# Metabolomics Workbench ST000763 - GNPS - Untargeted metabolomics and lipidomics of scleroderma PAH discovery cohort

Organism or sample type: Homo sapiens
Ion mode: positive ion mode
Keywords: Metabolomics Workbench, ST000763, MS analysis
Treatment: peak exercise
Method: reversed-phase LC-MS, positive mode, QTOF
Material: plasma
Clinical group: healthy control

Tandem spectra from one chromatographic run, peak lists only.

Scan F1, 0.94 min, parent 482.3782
447.3450 = 100 | 465.3601 = 88 | 429.3371 = 72 | 482.3821 = 72 | 411.3273 = 36 |
401.3399 = 22 | 279.2291 = 14 | 419.3477 = 10 | 303.2228 = 9 | 387.3220 = 8

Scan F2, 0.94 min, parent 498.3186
498.3193 = 100 | 102.1284 = 36 | 100.1136 = 9 | 438.1938 = 8 | 481.3702 = 7 |
399.2089 = 4 | 463.3380 = 4 | 463.3602 = 3 | 445.3609 = 2 | 133.0632 = 2

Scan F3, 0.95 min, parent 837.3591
453.1672 = 100 | 423.1554 = 65 | 837.3629 = 34 | 495.2162 = 19 | 437.1797 = 4

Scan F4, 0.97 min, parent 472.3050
472.3034 = 100 | 88.1132 = 71 | 303.1628 = 8 | 455.3745 = 8 | 419.3448 = 6 |
391.3529 = 6 | 133.0647 = 5 | 455.3343 = 5 | 437.2302 = 5 | 401.3365 = 4

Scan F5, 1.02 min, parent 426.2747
426.2759 = 100 | 88.1139 = 49 | 409.3222 = 13 | 409.3060 = 9 | 363.2272 = 8 |
285.2435 = 6 | 149.0273 = 5 | 119.0844 = 5 | 102.1289 = 4 | 215.1954 = 4

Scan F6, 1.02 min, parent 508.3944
473.3655 = 100 | 491.3729 = 67 | 437.3411 = 45 | 455.3542 = 44 | 403.3592 = 37 |
385.3527 = 20 | 413.3427 = 16 | 377.2693 = 15 | 491.2392 = 15 | 230.2467 = 15

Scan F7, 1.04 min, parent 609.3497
314.1478 = 100 | 313.1422 = 97 | 149.0229 = 39 | 205.0869 = 34 | 549.3450 = 26 |
331.1709 = 20 | 280.1684 = 19 | 279.1605 = 18 | 91.0561 = 17 | 150.0256 = 12

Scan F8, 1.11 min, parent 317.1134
317.1146 = 100 | 282.2507 = 21 | 300.2624 = 12 | 256.9639 = 4 | 264.2434 = 4 |
236.2431 = 3 | 246.2276 = 3 | 300.2015 = 2 | 299.2712 = 1 | 102.0936 = 1

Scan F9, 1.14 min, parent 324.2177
324.2150 = 100 | 279.1581 = 58 | 149.0212 = 44 | 223.1098 = 21 | 205.0874 = 17 |
198.1195 = 15 | 282.1824 = 10 | 279.0948 = 10 | 181.0590 = 8 | 289.2454 = 7

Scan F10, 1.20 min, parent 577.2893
577.2871 = 100 | 59.0617 = 8 | 560.3862 = 5 | 559.3576 = 4 | 413.2845 = 2 |
184.0733 = 2 | 480.3972 = 2 | 116.1058 = 2 | 163.0965 = 1 | 226.1952 = 1

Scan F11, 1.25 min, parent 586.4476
586.4493 = 100 | 415.2525 = 15 | 569.4214 = 7 | 133.0861 = 4 | 177.1140 = 3 |
113.0947 = 2 | 89.0613 = 2 | 527.2221 = 2 | 221.1348 = 2 | 551.4031 = 1

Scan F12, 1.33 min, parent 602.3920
544.3392 = 100 | 602.3902 = 17 | 184.0729 = 9 | 526.3295 = 6 | 542.3171 = 4

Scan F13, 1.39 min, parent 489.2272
489.2268 = 100 | 59.0637 = 23 | 431.1725 = 2 | 105.0722 = 2 | 249.1123 = 2 |
383.1498 = 2 | 209.1126 = 1 | 487.6533 = 1 | 392.3473 = 1 | 279.1098 = 1

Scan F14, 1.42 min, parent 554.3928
496.3401 = 100 | 184.0730 = 33 | 554.3936 = 24 | 519.4026 = 5 | 478.3300 = 5 |
537.4137 = 4

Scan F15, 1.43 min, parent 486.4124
469.3885 = 100 | 433.3652 = 56 | 415.3552 = 44 | 451.3802 = 9 | 367.3572 = 8 |
486.4117 = 7 | 291.2319 = 7 | 397.3477 = 6 | 405.3735 = 6 | 349.3474 = 5

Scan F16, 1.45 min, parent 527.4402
527.4457 = 100 | 59.0629 = 21 | 510.3992 = 7 | 113.0951 = 5 | 219.1799 = 5 |
386.2746 = 3 | 492.3914 = 3 | 510.3136 = 3 | 163.1070 = 2 | 510.4353 = 1

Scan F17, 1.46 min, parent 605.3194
605.3212 = 100 | 547.3585 = 57 | 546.3555 = 8 | 59.0631 = 6 | 184.0731 = 5 |
545.3466 = 2 | 104.1085 = 2

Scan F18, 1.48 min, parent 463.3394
463.3429 = 100 | 446.1872 = 21 | 410.3076 = 18 | 183.0999 = 11 | 446.2163 = 11 |
428.3282 = 10 | 239.1611 = 10 | 446.3333 = 9 | 303.2305 = 8 | 445.3260 = 8

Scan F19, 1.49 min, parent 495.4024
436.1706 = 100 | 478.3362 = 74 | 478.2277 = 70 | 441.3687 = 47 | 478.2056 = 41 |
229.0036 = 37 | 184.0697 = 33 | 477.4006 = 32 | 459.3902 = 31 | 413.2673 = 28

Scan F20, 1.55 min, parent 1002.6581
1002.6554 = 100 | 534.2952 = 28 | 991.6768 = 11 | 518.3228 = 7 | 496.3411 = 4 |
754.9863 = 2 | 999.4422 = 1 | 459.2469 = 1 | 475.2075 = 1 | 992.6745 = 1

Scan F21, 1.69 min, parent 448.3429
448.3386 = 100 | 340.2087 = 47 | 348.7220 = 41 | 431.2151 = 40 | 177.1107 = 14 |
133.0849 = 10 | 431.1681 = 9 | 439.8177 = 9 | 89.0600 = 9 | 413.2868 = 8

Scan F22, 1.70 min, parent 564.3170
564.3192 = 100 | 88.1137 = 26 | 340.2522 = 19 | 547.2664 = 13 | 339.2552 = 12 |
413.1931 = 11 | 477.2102 = 6 | 435.1743 = 4 | 229.0006 = 3 | 133.0673 = 3

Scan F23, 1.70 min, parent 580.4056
522.3546 = 100 | 580.4026 = 22 | 184.0721 = 10 | 504.3469 = 6

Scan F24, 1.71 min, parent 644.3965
644.3907 = 100 | 459.2803 = 13 | 88.1130 = 12 | 479.1853 = 4 | 627.4653 = 3 |
584.2831 = 3 | 600.2919 = 3 | 133.0858 = 3 | 585.2905 = 2 | 177.1117 = 2

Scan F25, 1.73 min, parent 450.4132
450.4137 = 100 | 88.1134 = 65 | 433.1512 = 17 | 390.3345 = 6 | 59.0624 = 4 |
432.3516 = 4 | 433.2091 = 3

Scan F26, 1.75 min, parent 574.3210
557.2889 = 100 | 574.3169 = 44 | 119.0856 = 23 | 421.2024 = 17 | 423.2246 = 11 |
492.3496 = 7 | 539.2857 = 4 | 289.1490 = 4 | 184.0733 = 4 | 544.3392 = 3

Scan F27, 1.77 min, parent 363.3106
363.3081 = 100 | 195.1252 = 53 | 251.0476 = 16 | 346.0135 = 15 | 133.0892 = 13 |
89.0621 = 13 | 303.2171 = 12 | 177.1123 = 10 | 151.0963 = 9 | 242.9908 = 5

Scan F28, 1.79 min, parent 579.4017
579.3995 = 100 | 88.1132 = 11 | 355.2149 = 6 | 549.1567 = 5 | 89.1161 = 4 |
59.0637 = 3 | 436.1709 = 2 | 435.1775 = 2 | 117.0103 = 2 | 335.1731 = 2

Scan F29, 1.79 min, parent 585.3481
585.3517 = 100 | 361.2375 = 17 | 59.0637 = 12 | 550.4652 = 12 | 171.1500 = 9 |
251.1973 = 6 | 567.3901 = 5 | 252.1974 = 5 | 343.1972 = 5 | 113.0949 = 4

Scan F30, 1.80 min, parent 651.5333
651.5270 = 100 | 59.0631 = 8 | 472.3545 = 3 | 341.2686 = 3 | 184.0723 = 2 |
311.2029 = 1 | 615.4626 = 1 | 507.2715 = 1 | 503.2076 = 1 | 411.0857 = 1
